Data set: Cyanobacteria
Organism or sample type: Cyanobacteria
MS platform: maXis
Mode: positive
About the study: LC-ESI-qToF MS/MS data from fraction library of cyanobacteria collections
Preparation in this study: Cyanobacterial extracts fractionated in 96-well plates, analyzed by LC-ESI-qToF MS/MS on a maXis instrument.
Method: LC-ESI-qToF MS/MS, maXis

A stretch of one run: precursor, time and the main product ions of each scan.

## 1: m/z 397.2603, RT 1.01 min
Peak, mz, height %
1, 109.0286, 4
2, 147.0273, 2
3, 156.0359, 2
4, 158.0336, 2
5, 197.1281, 2
6, 212.0250, 2
7, 295.1945, 11
8, 296.1953, 3
9, 313.2036, 6
10, 319.1938, 32
11, 320.0533, 2
12, 320.1986, 10
13, 321.1993, 3
14, 333.7482, 2
15, 337.2060, 15
16, 356.3182, 2
17, 395.2262, 2
18, 397.2610, 100

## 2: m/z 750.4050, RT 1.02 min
Peak, mz, height %
1, 163.9780, 11
2, 214.9153, 24
3, 313.2746, 11
4, 337.2696, 13
5, 358.2556, 11
6, 379.4095, 11
7, 418.8892, 10
8, 430.8389, 10
9, 481.8418, 10
10, 624.0909, 10
11, 644.6374, 11
12, 651.1673, 12
13, 693.3459, 22
14, 709.3750, 100
15, 710.3826, 34
16, 711.3777, 51
17, 711.9573, 10
18, 712.3855, 19

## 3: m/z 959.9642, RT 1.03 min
Peak, mz, height %
1, 101.0004, 4
2, 116.9761, 4
3, 319.2387, 4
4, 398.3848, 5
5, 594.7471, 4
6, 637.7134, 6
7, 678.7776, 4
8, 781.3610, 4
9, 783.1478, 4
10, 793.6313, 6
11, 798.2749, 5
12, 813.6147, 5
13, 840.5727, 4
14, 892.7357, 4
15, 902.1500, 4
16, 956.6171, 4
17, 958.0107, 6
18, 959.9631, 100

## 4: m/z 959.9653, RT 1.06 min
Peak, mz, height %
1, 201.0794, 4
2, 455.3147, 5
3, 468.3078, 5
4, 489.8830, 4
5, 498.4305, 4
6, 720.2142, 6
7, 748.0811, 4
8, 752.6667, 4
9, 764.0501, 5
10, 767.5529, 5
11, 793.3618, 5
12, 798.0158, 4
13, 817.5987, 4
14, 817.6556, 5
15, 844.6336, 5
16, 851.8212, 4
17, 957.9957, 6
18, 959.9695, 100

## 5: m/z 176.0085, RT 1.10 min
Peak, mz, height %
1, 90.9837, 6
2, 97.9942, 100
3, 98.9929, 8
4, 99.9927, 5
5, 100.0743, 7
6, 101.0028, 13
7, 106.9995, 85
8, 107.9970, 9
9, 116.0042, 35
10, 117.0074, 5
11, 137.0011, 53
12, 138.0026, 12
13, 138.9982, 11
14, 140.1154, 5
15, 145.9852, 5
16, 146.0060, 33
17, 147.0090, 4
18, 148.0049, 6

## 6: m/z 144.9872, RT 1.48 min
Peak, mz, height %
1, 97.9944, 80
2, 104.0140, 10
3, 105.9808, 88
4, 107.0005, 43
5, 107.9967, 18
6, 110.9928, 10
7, 113.9889, 15
8, 114.9858, 100
9, 115.9857, 10
10, 116.0050, 53
11, 116.9608, 8
12, 117.0017, 10
13, 123.9917, 31
14, 129.1145, 9
15, 134.9203, 18
16, 134.9573, 10
17, 136.9993, 30
18, 144.9865, 13

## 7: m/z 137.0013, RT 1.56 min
Peak, mz, height %
1, 90.9818, 6
2, 97.9944, 100
3, 98.9942, 17
4, 105.9787, 7
5, 107.0004, 55
6, 107.0488, 12
7, 107.9955, 5
8, 115.0189, 7
9, 116.0040, 57
10, 116.9716, 6
11, 117.0073, 7
12, 119.0103, 6
13, 121.0556, 6
14, 125.0181, 10
15, 126.0059, 6
16, 134.9435, 6
17, 134.9772, 11
18, 135.0591, 10

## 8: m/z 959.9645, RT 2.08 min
Peak, mz, height %
1, 129.0557, 6
2, 295.2246, 7
3, 452.8798, 8
4, 596.5725, 8
5, 746.7858, 6
6, 750.6306, 6
7, 766.7527, 6
8, 785.8389, 5
9, 803.0717, 6
10, 843.9676, 5
11, 862.2377, 5
12, 892.9721, 6
13, 898.6310, 6
14, 922.0125, 4
15, 957.7177, 7
16, 957.9954, 8
17, 959.9626, 100

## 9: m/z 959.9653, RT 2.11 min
Peak, mz, height %
1, 494.7488, 7
2, 693.8025, 5
3, 768.9147, 6
4, 803.6866, 6
5, 804.8323, 5
6, 821.7574, 6
7, 833.2017, 4
8, 886.1458, 5
9, 957.9955, 3
10, 959.9658, 100

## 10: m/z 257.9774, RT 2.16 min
Peak, mz, height %
1, 134.9557, 48
2, 135.9093, 9
3, 135.9597, 8
4, 136.9554, 8
5, 155.9960, 8
6, 162.9720, 11
7, 165.1293, 8
8, 167.9494, 7
9, 178.9461, 100
10, 179.0061, 8
11, 179.9596, 13
12, 180.9380, 15
13, 187.0633, 9
14, 189.1647, 15
15, 196.9611, 24
16, 197.9607, 15
17, 199.0973, 8
18, 212.9572, 11

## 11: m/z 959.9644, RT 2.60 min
Peak, mz, height %
1, 149.0696, 6
2, 243.9587, 6
3, 639.6338, 6
4, 692.0003, 6
5, 750.8760, 6
6, 786.7934, 7
7, 801.7018, 5
8, 802.7502, 6
9, 803.7374, 6
10, 816.6202, 5
11, 820.3317, 6
12, 822.2481, 5
13, 839.7234, 6
14, 865.7068, 5
15, 868.6725, 7
16, 943.0173, 5
17, 958.0026, 9
18, 959.9627, 100

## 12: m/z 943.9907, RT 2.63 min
Peak, mz, height %
1, 301.1736, 4
2, 362.3275, 6
3, 452.5325, 5
4, 533.3406, 6
5, 567.7719, 4
6, 634.7304, 5
7, 648.7159, 4
8, 720.0851, 6
9, 734.7119, 4
10, 797.6831, 4
11, 816.0277, 4
12, 820.3030, 4
13, 824.2180, 5
14, 845.7897, 7
15, 861.4664, 6
16, 881.3887, 4
17, 895.0131, 4
18, 943.9901, 100
